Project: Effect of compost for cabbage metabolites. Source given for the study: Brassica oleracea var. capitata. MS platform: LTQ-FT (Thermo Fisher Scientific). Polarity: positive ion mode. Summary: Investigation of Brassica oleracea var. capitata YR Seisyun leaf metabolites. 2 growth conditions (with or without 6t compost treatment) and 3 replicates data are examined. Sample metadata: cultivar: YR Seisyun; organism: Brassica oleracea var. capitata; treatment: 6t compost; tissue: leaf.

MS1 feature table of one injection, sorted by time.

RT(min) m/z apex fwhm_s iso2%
0.27 267.951 8.1e4 30 -
0.30 308.005 6.2e4 8 -
0.35 308.001 8.4e5 9 -
0.35 235.180 3.2e5 32 -
0.35 311.995 2.2e5 27 8
0.35 609.293 1.4e5 14 -
0.35 311.001 1.1e5 14 -
0.35 540.613 9.4e4 11 -
0.35 810.437 8.0e4 18 -
0.35 304.642 7.2e4 8 -
0.35 609.238 6.4e4 15 -
0.35 810.339 5.8e4 14 -
0.40 378.035 1.1e5 53 -
0.55 311.001 1.1e5 6 -
0.60 311.002 7.4e4 14 -
0.66 308.002 3.0e5 11 -
0.89 308.002 4.4e5 12 -
0.89 235.181 2.2e5 8 -
0.89 609.270 1.8e5 9 -
0.89 611.294 5.6e4 9 -
0.94 811.401 7.1e4 19 -
0.94 267.951 5.9e4 26 -
1.04 311.001 9.2e4 19 -
1.07 308.000 6.4e5 18 1
1.07 540.612 7.3e4 18 -
1.09 235.180 2.6e5 9 -
1.12 609.269 9.5e4 9 -
1.12 235.179 5.2e4 9 -
1.19 308.002 3.1e5 11 -
1.25 235.180 1.9e5 6 -
1.42 308.001 9.6e5 7 9
1.42 235.180 3.5e5 10 -
1.42 378.035 1.2e5 21 30
1.42 304.641 7.8e4 9 -
1.44 810.416 1.1e6 9 -
1.44 311.995 2.5e5 9 6
1.44 810.399 2.0e5 9 -
1.44 810.374 1.9e5 9 -
1.44 376.038 1.5e5 47 -
1.44 611.288 1.4e5 9 -
1.44 311.001 1.3e5 9 29
1.44 818.414 1.1e5 9 -
1.44 540.612 1.0e5 9 -
1.44 265.954 9.6e4 9 -
1.44 307.994 9.4e4 9 95
1.44 267.951 9.4e4 9 26
1.44 625.276 7.2e4 9 -
1.44 609.238 5.9e4 9 -
1.52 235.180 2.9e5 6 -
1.55 265.954 7.5e4 7 -
1.55 540.612 7.3e4 7 -
1.57 308.001 6.0e5 9 -
1.57 304.642 5.1e4 15 -
1.70 308.001 7.1e5 8 -
1.70 540.613 7.4e4 7 -
1.70 267.951 6.5e4 7 -
1.81 311.001 5.0e4 11 -
1.91 311.995 1.8e5 8 -
1.91 304.642 6.2e4 19 -
1.91 236.184 5.6e4 14 -
2.12 308.000 4.7e5 15 -
2.12 235.180 2.3e5 14 -
2.12 376.038 8.5e4 12 -
2.12 311.001 6.9e4 21 40
2.22 609.269 9.2e4 19 -
2.22 309.995 8.1e4 14 -
2.31 308.001 4.0e5 10 -
2.34 235.180 2.4e5 8 -
2.34 311.995 1.2e5 9 -
2.34 376.038 9.5e4 15 92
2.54 810.416 6.9e5 7 -
2.54 235.180 2.6e5 9 -
2.54 311.995 1.5e5 6 -
2.54 810.374 1.0e5 7 -
2.54 311.001 7.9e4 9 -
2.54 818.414 6.9e4 7 -
2.54 267.951 6.0e4 7 -
2.54 540.612 5.0e4 7 -
2.70 376.038 1.1e5 10 107
2.70 265.954 6.6e4 10 -
2.73 609.281 1.8e6 12 6
2.73 309.998 6.3e5 12 32
2.73 235.180 3.1e5 9 -
2.73 311.001 1.0e5 13 24
2.73 304.642 7.3e4 9 -
2.73 267.951 6.9e4 12 -
2.73 810.339 5.0e4 10 -
2.73 625.277 5.0e4 12 -
2.77 810.417 8.3e5 12 -
2.77 308.001 7.5e5 13 -
2.77 1101.701 2.7e5 14 22
2.77 609.259 1.9e5 12 -
2.77 810.375 1.3e5 12 -
2.77 311.000 8.6e4 7 29
2.77 818.415 7.4e4 12 -
2.77 540.613 6.9e4 14 -
2.77 609.303 6.3e4 12 14
2.77 609.238 5.8e4 12 -
2.79 235.181 3.2e5 7 -
2.79 609.293 1.3e5 13 -
